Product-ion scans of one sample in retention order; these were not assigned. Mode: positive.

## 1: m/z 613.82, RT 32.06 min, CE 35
368.344 11
384.075 8
402.348 14
403.349 54
404.257 10
433.148 8
452.446 6
489.204 12
531.374 7
588.797 10
589.404 9
595.340 100
596.368 24
601.470 8

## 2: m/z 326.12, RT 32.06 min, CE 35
145.054 2
163.983 6
200.240 3
212.139 5
233.062 5
260.181 5
268.291 27
269.238 100
270.191 11
272.064 8
279.767 3
289.874 29
308.128 32
309.209 5

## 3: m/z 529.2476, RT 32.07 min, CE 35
186.103 7
314.208 10
331.183 20
349.144 29
367.332 100
402.327 8
475.177 9
484.137 9
487.445 16
493.162 13
507.772 16
511.195 47
512.339 8
516.968 24

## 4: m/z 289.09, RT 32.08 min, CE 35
126.837 37
144.996 11
169.150 19
181.010 9
199.214 11
200.083 15
207.944 10
216.950 10
223.128 15
231.165 9
242.917 14
253.148 38
271.158 100
280.134 53

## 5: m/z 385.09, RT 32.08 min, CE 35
259.117 11
264.989 8
276.969 48
294.312 15
294.958 67
306.769 12
322.122 3
324.955 65
337.105 6
349.191 35
361.303 4
366.818 100
375.918 9
379.416 5

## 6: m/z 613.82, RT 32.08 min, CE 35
402.276 12
403.298 29
421.104 12
433.414 10
445.255 10
451.302 8
500.433 7
523.053 16
523.662 8
535.235 12
576.645 9
577.433 24
595.278 100
596.381 46

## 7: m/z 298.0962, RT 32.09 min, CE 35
96.916 2
135.949 100
136.947 52
145.010 4
146.061 1
162.905 9
164.012 5
209.073 2
239.237 1
253.025 2
255.079 2
280.143 3
281.166 11
282.221 1

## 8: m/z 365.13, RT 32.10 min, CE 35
229.038 3
245.177 3
247.178 18
271.147 2
274.110 2
292.134 3
329.156 19
330.235 2
347.123 100
348.240 1

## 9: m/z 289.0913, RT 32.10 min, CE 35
126.982 45
145.037 13
157.857 7
180.843 7
188.989 9
199.987 6
210.974 10
223.023 9
229.066 8
235.236 8
243.080 19
253.101 24
271.098 100
280.135 38

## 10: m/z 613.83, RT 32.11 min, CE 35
238.275 9
307.989 11
367.205 10
384.421 18
386.267 12
402.744 59
403.396 69
427.151 8
568.496 7
571.682 18
577.323 39
586.442 21
595.309 100
596.296 72

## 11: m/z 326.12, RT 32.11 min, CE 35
170.870 8
215.126 15
233.029 12
236.218 9
242.096 9
245.111 8
254.045 32
259.757 12
266.197 10
269.284 100
270.292 26
271.983 20
289.921 63
308.229 75

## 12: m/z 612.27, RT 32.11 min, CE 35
204.013 4
311.077 5
366.299 11
384.295 24
402.320 93
432.452 12
449.497 17
450.394 4
521.424 10
558.351 7
580.014 6
593.798 23
594.462 100
603.384 9

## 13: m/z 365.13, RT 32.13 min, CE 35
229.121 3
245.166 3
247.113 18
256.272 1
271.051 3
292.091 3
329.143 15
347.116 100
356.144 2

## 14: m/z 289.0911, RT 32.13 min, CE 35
126.996 29
163.062 8
199.055 8
215.087 9
217.019 11
223.283 7
229.002 7
235.054 7
243.164 11
249.213 6
253.052 31
271.046 100
272.302 6
280.032 27

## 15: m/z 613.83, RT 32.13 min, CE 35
192.960 11
366.081 15
367.196 11
402.231 11
403.307 43
412.022 11
430.300 12
450.776 16
489.384 16
574.677 24
577.489 23
586.375 11
595.354 100
596.318 50

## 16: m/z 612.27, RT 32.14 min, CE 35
306.201 7
384.076 14
401.126 13
402.396 100
414.004 9
422.867 10
431.341 5
467.295 6
521.454 7
522.267 7
528.485 14
576.309 21
593.539 4
594.343 56

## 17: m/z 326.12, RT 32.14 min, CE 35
145.818 5
235.979 9
254.187 5
259.228 4
268.147 28
269.152 100
270.232 24
272.103 11
273.032 5
279.803 5
289.894 82
307.169 4
308.197 55
316.868 5

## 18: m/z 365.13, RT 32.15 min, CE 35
229.071 4
245.131 5
247.153 14
256.262 1
270.919 3
274.102 2
292.159 4
319.115 1
329.119 20
347.129 100
348.180 3

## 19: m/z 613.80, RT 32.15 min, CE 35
385.158 11
402.114 27
403.334 64
404.059 9
434.474 17
451.317 10
515.025 17
522.997 11
524.416 14
532.794 14
577.274 42
586.967 31
595.433 100
596.375 57

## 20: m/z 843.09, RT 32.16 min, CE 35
595.008 15
644.394 25
662.158 14
719.812 11
722.434 20
747.631 16
770.365 14
779.800 26
788.977 11
797.982 24
806.314 24
824.617 76
825.334 100
830.559 29

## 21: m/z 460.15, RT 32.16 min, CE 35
280.206 2
298.230 100
328.354 2
376.265 1
442.274 7
443.319 2

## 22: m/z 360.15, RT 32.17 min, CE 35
163.073 4
198.041 8
199.046 4
226.990 4
240.147 3
290.256 3
294.260 7
300.145 3
306.276 5
324.889 100
332.094 31
342.331 43
350.811 3
351.797 5

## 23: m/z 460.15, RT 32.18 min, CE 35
298.148 100
370.131 2
407.741 1
415.897 2
441.539 2
442.210 3
443.419 1
450.213 2
450.931 2
451.788 1

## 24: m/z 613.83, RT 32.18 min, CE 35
319.180 9
343.256 8
384.741 9
402.290 42
404.406 11
488.536 12
529.287 15
559.311 5
561.595 15
564.501 15
577.024 28
578.145 29
595.134 100
596.055 31

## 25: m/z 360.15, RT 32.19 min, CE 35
127.042 4
144.876 3
197.047 2
227.042 3
259.122 3
269.731 4
288.833 7
301.166 3
324.952 100
332.278 9
342.074 37
342.787 6
346.670 3
350.831 16

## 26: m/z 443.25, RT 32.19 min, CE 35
143.027 13
180.814 9
199.111 11
245.150 60
266.165 8
281.750 8
294.100 84
312.098 100
359.003 27
397.145 27
399.293 29
400.794 34
425.041 77
426.011 21

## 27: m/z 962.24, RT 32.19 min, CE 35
417.290 20
432.059 16
770.128 18
782.501 35
838.341 24
883.648 27
908.342 19
926.438 71
930.524 21
932.229 36
933.583 19
937.726 41
943.615 100
946.446 45

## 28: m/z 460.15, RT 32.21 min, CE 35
280.229 1
298.160 100
415.170 2
417.902 2
441.381 4
442.298 5

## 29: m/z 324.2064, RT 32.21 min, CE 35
162.092 3
212.152 3
268.231 100
270.055 2
287.963 2
306.253 4
307.094 1

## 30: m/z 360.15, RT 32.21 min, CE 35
198.195 16
198.939 10
289.071 21
306.875 7
316.269 13
325.167 100
342.036 52
342.936 15
351.016 20
351.720 54

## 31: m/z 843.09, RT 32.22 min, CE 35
392.375 7
395.305 27
467.327 18
649.751 24
662.411 26
680.799 26
710.462 45
752.204 21
752.908 33
759.431 36
787.496 21
815.595 46
824.435 100
825.253 87

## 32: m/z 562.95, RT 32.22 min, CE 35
400.272 34
401.144 26
454.317 9
473.168 9
503.426 9
509.403 9
520.402 16
526.395 50
535.786 12
544.397 100
545.361 33
550.779 9
552.647 11
554.946 19

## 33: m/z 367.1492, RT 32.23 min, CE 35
205.096 1
229.170 10
230.125 1
247.078 6
271.119 6
276.184 2
296.141 1
313.176 1
331.145 18
349.195 100
350.277 2

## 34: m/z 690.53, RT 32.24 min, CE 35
348.427 22
493.662 7
510.412 32
527.503 21
550.118 23
630.368 38
644.440 37
648.431 47
667.939 66
672.195 100
673.463 20
674.858 61

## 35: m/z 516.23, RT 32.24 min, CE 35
192.128 4
249.177 12
324.252 9
333.321 10
337.031 12
342.316 9
384.213 8
384.934 5
403.155 8
433.180 4
463.299 100
480.830 38
489.349 17
498.401 66

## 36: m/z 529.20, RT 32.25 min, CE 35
223.107 8
229.153 22
247.066 13
321.307 9
349.279 42
367.087 100
427.042 9
492.039 7
493.193 11
501.378 11
502.424 6
511.305 93
512.132 27
520.012 15

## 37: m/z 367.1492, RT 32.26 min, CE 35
205.110 1
229.156 10
247.013 6
271.127 7
276.202 3
313.196 1
331.132 17
349.177 100
350.263 1

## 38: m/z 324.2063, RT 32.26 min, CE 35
212.106 3
268.155 100
288.031 2
288.972 1
306.114 6

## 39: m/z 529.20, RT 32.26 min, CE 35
229.128 16
230.024 8
276.721 11
313.228 11
331.241 13
349.299 17
366.709 12
367.314 100
391.032 8
486.701 9
493.378 18
510.688 30
511.456 58
517.675 8

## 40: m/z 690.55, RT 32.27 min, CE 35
510.221 36
519.710 18
528.197 70
529.435 15
554.871 14
606.186 32
649.227 13
654.432 12
655.425 13
667.122 14
672.243 100
673.450 12
678.663 20
681.438 18

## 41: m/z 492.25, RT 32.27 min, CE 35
312.146 3
329.184 9
330.194 15
349.196 7
359.182 7
371.311 5
372.217 11
385.269 7
408.171 33
438.234 11
456.266 12
457.238 4
474.180 100
475.248 7

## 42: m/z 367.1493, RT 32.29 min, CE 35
205.169 1
229.137 12
230.137 1
247.048 8
271.143 5
276.300 1
313.121 2
331.185 12
332.299 1
349.154 100
350.304 4

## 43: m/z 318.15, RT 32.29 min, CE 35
180.190 17
186.919 14
205.039 57
213.220 11
229.049 22
232.030 10
247.041 43
264.979 80
272.321 19
283.119 15
290.105 15
300.226 100
301.088 97
308.847 12

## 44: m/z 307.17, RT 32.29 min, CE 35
117.014 3
145.094 5
215.229 31
243.120 100
252.932 2
258.974 2
260.989 3
262.199 9
271.026 13
278.831 3
288.928 31
290.082 2
291.233 2
298.083 2

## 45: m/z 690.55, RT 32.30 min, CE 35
275.788 8
452.244 9
492.506 7
510.445 26
511.279 11
528.347 13
529.144 10
576.328 7
603.002 7
630.767 7
654.468 15
672.265 100
673.701 18
678.591 8

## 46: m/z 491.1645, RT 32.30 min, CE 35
266.222 3
299.255 5
311.146 3
312.175 7
329.149 57
346.398 5
371.219 51
399.473 4
437.176 6
449.373 3
455.257 25
473.170 100
473.920 4
479.576 4

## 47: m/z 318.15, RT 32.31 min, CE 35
179.802 23
187.089 8
204.914 19
221.095 3
229.042 20
235.158 3
247.035 38
259.034 4
264.965 71
282.255 5
282.947 5
300.054 48
300.947 100
309.112 6

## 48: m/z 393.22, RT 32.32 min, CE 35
149.098 1
223.211 2
231.017 3
242.083 2
262.259 17
268.176 1
279.970 1
280.735 3
309.310 36
348.118 2
357.141 51
375.124 100
381.101 5
384.222 3

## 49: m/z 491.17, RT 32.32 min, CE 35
220.980 4
329.227 100
341.283 7
371.251 78
382.330 6
383.280 6
399.079 11
427.119 5
454.770 6
455.427 16
464.202 14
473.282 80
474.137 6
481.978 4

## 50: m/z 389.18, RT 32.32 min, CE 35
227.173 100
244.965 2
251.931 3
269.309 3
281.353 3
299.115 17
320.290 2
329.056 2
334.705 2
353.076 4
358.807 2
362.032 3
371.261 16
379.885 9

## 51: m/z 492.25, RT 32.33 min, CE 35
312.212 5
329.230 5
330.226 12
347.195 5
349.275 10
359.169 10
372.042 13
385.202 12
408.263 42
438.268 6
450.839 6
456.261 18
474.159 100
475.542 4

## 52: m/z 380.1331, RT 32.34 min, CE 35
236.230 9
256.097 1
267.965 1
281.284 1
282.133 3
290.275 1
319.839 2
362.177 100

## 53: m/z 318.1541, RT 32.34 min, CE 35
162.908 3
179.869 22
185.072 4
187.125 8
204.956 37
213.125 6
229.094 17
246.933 36
255.099 4
264.942 63
272.214 11
282.863 11
300.255 43
301.128 100

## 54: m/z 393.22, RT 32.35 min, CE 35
262.294 25
309.173 34
339.115 3
349.318 2
357.271 37
375.148 100
376.095 1

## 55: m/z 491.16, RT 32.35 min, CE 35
205.067 3
265.218 4
309.934 3
311.039 3
312.103 7
325.336 2
329.095 100
347.257 5
371.120 56
437.112 4
455.192 41
463.161 4
473.315 86
478.735 2

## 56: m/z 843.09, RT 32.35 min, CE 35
594.283 10
633.600 12
634.261 12
645.318 11
658.560 11
679.997 11
726.636 10
758.028 15
781.778 52
788.176 20
815.556 11
824.498 100
825.376 33
829.767 80

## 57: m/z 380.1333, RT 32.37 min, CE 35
236.099 13
282.233 2
320.222 2
344.243 1
362.129 100
370.742 1

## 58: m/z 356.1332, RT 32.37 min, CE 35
310.245 25
320.242 6
338.195 100

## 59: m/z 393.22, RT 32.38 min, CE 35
231.116 2
303.135 3
304.225 1
309.210 42
339.009 2
357.242 47
375.268 100
376.373 1

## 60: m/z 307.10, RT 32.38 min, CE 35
126.928 3
144.966 4
191.202 3
215.200 25
241.243 3
243.184 100
253.077 5
261.075 9
262.172 18
271.169 9
279.056 3
283.207 5
289.202 31
298.286 3

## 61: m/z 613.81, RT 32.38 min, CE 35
385.253 21
394.261 15
402.326 15
403.277 46
462.237 10
521.378 13
532.512 23
559.341 21
560.472 14
571.340 19
577.477 28
589.680 14
595.345 67
596.211 100

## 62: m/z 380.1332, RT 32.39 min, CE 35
236.099 13
282.011 1
320.245 1
344.276 2
362.132 100

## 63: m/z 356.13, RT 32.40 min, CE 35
162.863 1
164.043 1
310.127 36
320.199 7
338.207 100

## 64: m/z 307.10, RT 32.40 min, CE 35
145.025 6
181.074 2
210.953 2
215.136 54
218.029 2
229.058 2
234.941 2
240.930 2
243.146 100
260.998 8
262.088 13
271.001 10
289.045 30
290.174 2

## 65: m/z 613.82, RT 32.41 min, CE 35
403.338 29
425.469 11
451.493 12
465.203 13
523.491 11
559.961 12
569.424 11
570.323 11
577.291 27
586.896 14
595.250 100
596.191 80
597.200 13
601.584 33

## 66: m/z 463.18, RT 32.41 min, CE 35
252.967 11
264.951 13
283.203 37
300.374 15
301.226 36
311.230 10
319.265 26
390.996 10
394.388 9
409.322 9
427.062 47
444.677 38
445.458 100
454.200 32

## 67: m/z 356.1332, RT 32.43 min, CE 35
310.170 32
320.108 5
338.133 100

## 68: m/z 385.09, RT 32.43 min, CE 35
234.070 4
259.161 11
265.036 7
277.050 43
294.953 85
301.190 4
307.129 5
325.001 73
325.715 4
330.885 6
337.058 6
349.051 41
366.254 22
367.002 100

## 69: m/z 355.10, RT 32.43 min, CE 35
145.070 4
162.979 100
218.253 2
226.981 2
250.151 2
253.212 3
265.073 3
266.062 2
286.348 4
309.188 3
322.031 4
325.941 5
337.242 28
343.150 12

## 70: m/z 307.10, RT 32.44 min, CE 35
127.071 4
145.013 4
211.057 3
215.089 46
217.000 4
218.242 3
240.989 4
243.208 100
246.833 3
261.115 10
262.158 8
271.044 6
289.130 34
290.247 3

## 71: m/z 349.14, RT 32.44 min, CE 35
186.890 6
187.979 2
199.232 2
210.142 24
212.052 2
215.085 2
258.037 10
271.134 2
276.221 21
284.912 2
301.184 3
312.778 2
331.167 100
332.179 5

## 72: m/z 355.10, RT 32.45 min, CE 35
145.113 1
160.988 3
162.930 100
193.227 2
253.908 5
265.157 2
294.836 2
301.362 1
324.334 3
327.232 2
337.170 12
338.238 4
343.099 5

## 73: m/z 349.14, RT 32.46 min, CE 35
187.169 6
210.053 34
211.138 3
214.847 3
240.150 4
258.147 9
259.045 3
276.150 17
285.089 8
287.193 3
313.305 4
331.249 100
332.109 4
340.233 5

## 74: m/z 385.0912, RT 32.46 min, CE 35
241.186 3
258.982 8
276.956 41
294.889 100
295.745 7
306.970 18
325.056 50
337.048 8
349.032 42
366.420 11
367.119 92
375.150 6
376.282 8
378.694 12

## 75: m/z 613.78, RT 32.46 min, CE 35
430.045 15
432.243 21
452.253 18
493.112 14
499.168 27
544.895 14
551.515 16
574.282 16
577.543 37
587.354 15
595.244 100
596.264 14
596.894 16
601.920 16

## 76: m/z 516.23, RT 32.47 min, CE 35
188.918 9
336.389 20
354.387 15
366.325 13
432.332 26
463.155 77
472.543 13
480.410 26
481.135 100
486.253 16
498.353 71
499.289 12
506.852 30
507.565 12

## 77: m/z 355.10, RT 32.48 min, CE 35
145.025 2
162.936 100
194.221 4
206.120 3
273.023 2
281.246 2
311.123 3
314.074 2
319.332 2
336.270 5
337.201 18
338.129 2
343.702 2
346.386 2

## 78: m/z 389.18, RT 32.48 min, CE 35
215.046 1
227.076 100
228.064 2
262.289 1
269.147 2
281.226 1
298.922 12
309.226 1
329.293 3
331.845 1
353.377 3
371.294 10
372.247 1
380.127 5

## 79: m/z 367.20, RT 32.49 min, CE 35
188.003 6
205.123 10
229.132 46
230.112 7
247.052 79
271.162 23
276.065 15
296.103 8
313.229 9
314.208 9
331.178 30
332.087 9
349.168 100
350.273 24

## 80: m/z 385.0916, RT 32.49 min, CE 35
259.018 6
264.971 6
277.073 34
294.954 51
306.687 6
318.928 7
325.109 40
330.916 9
337.120 7
339.305 7
349.071 46
351.291 8
366.379 22
367.181 100

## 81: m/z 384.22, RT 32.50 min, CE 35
176.173 5
202.825 7
204.237 10
222.101 6
269.892 6
289.137 10
294.102 6
320.108 9
324.736 7
338.202 10
348.156 11
366.183 100
367.012 48
375.407 9

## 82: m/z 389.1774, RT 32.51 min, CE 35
184.891 1
227.060 100
228.169 2
299.105 2
329.145 1
371.173 12
372.187 3

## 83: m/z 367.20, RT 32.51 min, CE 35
143.980 6
188.066 6
202.164 6
204.929 18
229.161 59
230.066 12
247.142 100
258.102 6
271.058 30
276.053 24
313.233 9
331.207 33
349.143 90
350.286 19

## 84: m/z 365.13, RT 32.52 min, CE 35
148.055 1
229.120 3
245.219 19
247.091 13
255.986 2
275.204 3
287.298 2
292.146 6
319.358 2
321.309 1
329.145 16
347.211 100

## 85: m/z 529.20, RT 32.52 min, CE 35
205.109 4
229.152 5
247.038 10
258.270 3
292.271 2
331.153 6
349.298 4
367.187 100
391.265 6
474.569 3
493.251 13
494.068 3
511.268 37
512.328 3

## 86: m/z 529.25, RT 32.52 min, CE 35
229.176 11
247.043 24
271.128 5
296.089 5
331.215 5
349.137 15
367.206 100
391.240 8
412.335 5
439.690 6
493.234 15
511.225 29
512.208 12
519.737 5

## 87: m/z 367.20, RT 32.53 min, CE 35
188.066 9
205.024 20
229.096 56
230.134 10
247.120 100
271.147 34
276.163 23
301.219 7
313.196 13
314.156 7
331.156 37
332.275 10
349.156 94
350.146 31

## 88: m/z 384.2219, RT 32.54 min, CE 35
187.179 6
240.304 6
263.792 15
267.085 6
294.278 12
320.230 10
324.870 31
338.160 17
342.144 32
343.686 6
362.817 12
366.286 100
367.049 91
375.370 20

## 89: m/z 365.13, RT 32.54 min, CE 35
203.120 2
229.105 4
245.074 14
247.150 12
271.191 2
275.026 3
287.032 2
292.154 8
311.347 1
329.236 18
336.870 2
347.123 100
348.194 1
355.775 2

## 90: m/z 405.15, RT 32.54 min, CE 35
215.078 13
224.218 15
243.118 22
255.109 13
315.190 14
322.247 11
325.384 7
345.250 31
361.224 7
369.250 7
385.105 100
387.033 80
393.923 12
396.432 26

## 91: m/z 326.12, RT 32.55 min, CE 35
163.175 5
164.039 8
236.061 6
260.016 12
268.245 28
269.169 100
270.183 20
272.083 9
280.153 8
289.165 7
289.872 39
291.067 11
308.131 47
309.343 8

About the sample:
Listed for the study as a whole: food metagenome, blank sample
MS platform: LTQ-FT (Thermo Fisher Scientific)
This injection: organism: food metagenome; food: Honey
Study: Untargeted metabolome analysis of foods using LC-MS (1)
